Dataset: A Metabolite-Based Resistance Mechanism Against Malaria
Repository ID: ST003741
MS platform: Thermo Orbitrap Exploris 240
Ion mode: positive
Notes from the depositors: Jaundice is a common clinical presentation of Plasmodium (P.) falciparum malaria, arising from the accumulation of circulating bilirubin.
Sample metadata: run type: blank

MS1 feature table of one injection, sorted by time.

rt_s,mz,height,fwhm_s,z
554,268.175,9.9e3,8,-
554,201.159,9.9e3,6,-
555,90.976,6.2e4,18,-
556,377.228,1.5e4,280,-
556,74.088,1.2e4,36,-
556,171.112,1.0e4,11,-
556,296.206,1.0e4,12,-
556,497.423,9.8e3,27,-
557,360.874,2.6e4,79,-
557,288.180,1.2e4,64,-
557,386.837,1.1e4,25,-
557,365.345,1.1e4,29,-
558,158.964,1.9e4,10,-
558,90.976,6.3e4,62,-
558,453.397,1.3e4,136,-
558,459.840,9.6e3,6,-
559,146.154,1.1e4,20,-
559,382.279,1.1e4,11,-
560,98.096,3.0e4,186,-
560,524.360,1.2e4,7,-
560,144.102,1.0e4,22,-
560,137.107,9.9e3,26,-
561,304.175,1.2e4,10,-
561,274.141,1.0e4,5,-
561,443.867,1.0e4,18,-
561,174.081,9.8e3,14,-
562,210.112,3.1e4,8,-
562,446.791,1.3e4,16,-
562,168.157,1.2e4,44,-
562,332.342,1.1e4,16,-
563,141.138,2.8e4,190,-
563,298.861,1.3e4,42,-
564,358.206,1.5e4,118,-
564,100.967,1.1e4,12,-
565,426.305,1.4e4,123,-
565,318.227,1.3e4,22,-
565,218.919,1.2e4,20,-
565,60.055,1.1e4,16,-
567,179.118,1.6e4,360,-
567,156.113,1.3e4,84,-
